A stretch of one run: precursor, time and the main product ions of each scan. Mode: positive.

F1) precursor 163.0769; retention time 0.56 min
over 33%: 105.0332,163.0757
8 to 33%: 99.0848,145.0229
up to 8%: 101.0612,102.9715,117.0570,139.9827,151.0421

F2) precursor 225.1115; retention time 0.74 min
over 33%: 126.0548,225.1090
8 to 33%: 83.0512,97.9673,99.0052,105.0339,111.1105,121.0220,131.9724,136.9268,148.9889,155.9890,159.9729,163.1113,167.1132,174.1148,182.0528,201.0253,206.0425,206.0776,207.0337,207.1125

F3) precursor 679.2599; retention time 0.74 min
over 33%: 337.1046,365.1338
8 to 33%: 338.1068,366.1390
up to 8%: 97.0305,199.0892,309.0398,364.0082,365.0876,410.9395,417.2999,438.0937,464.1093,464.9423,466.9803,472.1325,482.5325,495.9513,508.9526,514.9966,523.0934,524.0862

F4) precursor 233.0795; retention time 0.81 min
over 33%: 233.0774
8 to 33%: 215.0227
up to 8%: 105.0344,149.0126,154.0639,158.0464,179.0014,197.0118,205.0181,207.0373,210.0686,214.9968,218.0725

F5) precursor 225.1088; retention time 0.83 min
over 33%: 225.1098
8 to 33%: 105.0346,127.0447,140.9715,166.0659,197.0183,198.0136,206.0771
up to 8%: 105.0707,112.0717,121.0236,126.0556,127.9799,168.9922,170.9744,173.0948,173.9802,176.0582,179.9757,190.9713,193.0901,219.0466

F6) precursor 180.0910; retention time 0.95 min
over 33%: 171.0854,180.0909
8 to 33%: 125.0938,127.0507,143.1061
up to 8%: 98.9830,100.0358,111.0166,115.0051,126.0414,128.9408,135.0547,137.0268,137.0540,141.0251,144.0608,147.0312,151.0266,155.9554,159.0336,164.8195,171.2225

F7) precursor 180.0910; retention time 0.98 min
over 33%: 171.0853,180.0908
up to 8%: 79.0559,83.0480,95.9677,109.1024,111.9680,118.0509,123.0108,125.0959,126.0983,129.9762,143.1067,147.0354,150.0282,153.0757,155.0606,156.0544,158.0813,159.8736,162.8086,172.0916

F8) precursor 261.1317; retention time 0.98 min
over 33%: 171.0862,180.0929,217.0756,261.1279
8 to 33%: 143.1057
up to 8%: 118.0467,125.0909,162.0596,163.0008,166.0563,169.0182,170.0352,180.2056,181.0534,181.0897,186.0043,197.9909,199.0677,210.1022,219.0471,235.0852,251.1643

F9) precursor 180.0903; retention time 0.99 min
over 33%: 171.0855,180.0907
8 to 33%: 118.0463,143.1064,153.0697
up to 8%: 98.9799,109.0406,125.0957,127.0551,131.9806,132.9005,137.0267,142.0643,143.0376,144.0616,155.0323,163.0813,168.0899,171.0040,171.1998,172.0930,176.0678

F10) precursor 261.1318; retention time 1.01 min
over 33%: 171.0847,180.0924,261.1282
8 to 33%: 143.1079,199.0648
up to 8%: 118.0442,125.1052,128.9874,151.0658,155.0675,162.0814,163.0798,163.1040,172.0879,173.0742,184.1075,192.9802,219.0515,229.0097,233.0016,235.0890,240.1252

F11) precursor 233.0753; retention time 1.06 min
over 33%: 233.0783
8 to 33%: 105.0343,215.0278
up to 8%: 99.0043,119.0859,135.9448,171.1059,192.9917,197.0102,201.0516,209.0647,216.0266,218.0656,219.0308,219.0628,219.9776,227.9712

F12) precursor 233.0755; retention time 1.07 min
over 33%: 233.0794
8 to 33%: 105.0311,197.0155,209.0714,215.0221
up to 8%: 116.0700,124.0897,125.0970,174.0531,176.9339,180.0114,182.9895,198.0596,206.8902,216.0220

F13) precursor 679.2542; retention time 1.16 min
over 33%: 337.1063,365.1361
8 to 33%: 338.1161,366.1418
up to 8%: 85.0313,143.1065,149.0600,173.0736,312.3890,339.1468,351.4308,365.0809,367.7851,408.1392,439.0526,483.7077,487.5336,488.4792,498.0348,520.9435,543.0224,549.6270

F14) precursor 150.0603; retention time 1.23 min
over 33%: 105.0334,150.0609
8 to 33%: 95.0919,108.0330,122.0182
up to 8%: 95.0444,106.0438,117.0396,122.0597,123.1154

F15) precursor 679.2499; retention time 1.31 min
over 33%: 337.1026,365.1367
8 to 33%: 366.1385
up to 8%: 179.0419,201.0471,207.2391,243.1071,338.1111,340.1173,352.8681,358.9542,367.1380,386.2472,415.0827,419.0717,434.4311,464.2846,492.9256,495.0645,522.0190,587.6457,671.4891

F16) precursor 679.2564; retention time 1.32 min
over 33%: 337.1047,365.1354
8 to 33%: 338.1029,366.1390
up to 8%: 122.8310,139.0222,153.1995,175.9986,255.1126,295.7187,309.0327,364.8994,367.1287,376.2242,456.8985,469.9674,477.9954,498.0786,504.9400,568.6651,588.5599,634.0307

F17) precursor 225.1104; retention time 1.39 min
over 33%: 225.1098
8 to 33%: 184.0763
up to 8%: 93.0724,105.0440,141.0880,153.0466,155.9612,157.0571,190.9654,191.0713,200.9588,207.0995,208.0684,208.9972,221.0394

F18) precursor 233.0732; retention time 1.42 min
over 33%: 105.0356,209.0696,215.0267
8 to 33%: 102.0571,109.1426,128.9387,139.0776,140.1180,164.0715,178.0410,179.0031,197.0149,198.0140,209.9453,216.0264,217.0301,218.0691,222.0079

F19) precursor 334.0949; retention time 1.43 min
over 33%: 149.0599
8 to 33%: 150.0621
up to 8%: 105.0339,127.0754,148.9260,151.0642,156.1392,196.9962,197.0151,199.0592,215.0188,231.0045,249.0403,251.1780,261.0701,263.2998,266.0792,277.0378,291.0385,295.9951,300.8687,332.0695

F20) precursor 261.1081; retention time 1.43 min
over 33%: 261.1072
8 to 33%: 132.0467,143.1041,158.1240,218.0638
up to 8%: 113.0987,123.0378,132.0806,133.9877,156.9284,166.0959,189.0724,193.9623,214.0310,221.8928,237.0664,239.8914,249.0387,254.9590

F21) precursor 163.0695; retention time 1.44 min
over 33%: 105.0331
8 to 33%: 81.0619,100.9903,117.9799,122.0330,138.9690,139.9153,139.9825,140.0441,151.0640

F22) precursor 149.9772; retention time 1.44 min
over 33%: 105.0333,149.9756
8 to 33%: 128.0151
up to 8%: 87.0422,115.0060,116.9983,122.0167,141.0918

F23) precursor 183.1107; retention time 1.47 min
over 33%: 141.9583,159.9661
8 to 33%: 74.9541,82.0764,93.0729,97.9650,99.0463,109.0639,113.9638,117.9766,123.0847,124.0504,125.0634,131.9728,136.9543,137.0936,142.9678,154.9395,155.1108,159.9437,165.0892,177.9818

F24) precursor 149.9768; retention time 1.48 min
over 33%: 105.0322,149.9783
8 to 33%: 99.0051,106.0370,106.9703,121.0265,122.0212
up to 8%: 106.0232

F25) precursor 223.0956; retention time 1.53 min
over 33%: 223.0939
up to 8%: 97.9702,99.0457,105.0359,121.0999,123.0767,125.1324,150.0539,159.0355,159.9598,165.9915,172.9521,173.0968,177.0253,177.9941,204.0612,205.0832,207.1092,211.0674,216.9724

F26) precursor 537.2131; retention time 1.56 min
over 33%: 337.1030
8 to 33%: 225.1105,338.1086
up to 8%: 105.0458,216.0278,223.1021,227.0741,229.0372,233.0816,282.0116,327.1974,339.1163,352.0029,365.1405,388.0479,391.2982,395.2140,449.3888,491.5850,498.5040,519.0757,534.1895

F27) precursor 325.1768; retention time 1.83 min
over 33%: 207.1137,325.1749
8 to 33%: 85.0657,116.9852,123.0401,127.1137,146.0629,149.0614,149.1303,161.0457,206.1485,209.0006,209.1201,219.0845,221.0650,225.1207,254.1510,283.8994
up to 8%: 146.0001,171.0066,195.0940,211.0052

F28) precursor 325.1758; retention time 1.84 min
over 33%: 325.1737
8 to 33%: 149.0612,207.1142
up to 8%: 99.0813,105.0320,110.9772,125.0916,136.0715,143.0001,167.1258,172.0760,175.0843,189.0988,203.0290,208.1150,227.1594,233.1224,285.0810,289.1371,323.1134,323.1521,323.1882

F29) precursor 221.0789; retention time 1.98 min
over 33%: 221.0807
8 to 33%: 170.9120,187.1010,197.0251,203.1235
up to 8%: 104.9859,136.1043,163.0039,164.9846,209.0633,216.9676,218.0632

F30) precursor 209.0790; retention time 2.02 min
over 33%: 209.0798
8 to 33%: 149.0623
up to 8%: 134.0930,135.0433,138.9890,139.0936,145.0608,147.0427,149.0118,157.0475,163.0667,190.1237,191.0362,192.1374,193.0843,194.0541,197.0068,203.1078,204.9806,207.1252

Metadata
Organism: Homo sapiens
Acquired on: maXis
Preparation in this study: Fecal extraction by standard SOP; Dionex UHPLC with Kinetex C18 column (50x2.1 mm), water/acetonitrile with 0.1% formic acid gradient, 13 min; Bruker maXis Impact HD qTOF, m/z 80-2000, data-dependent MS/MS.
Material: feces
Study: Danone fermentation study
Repository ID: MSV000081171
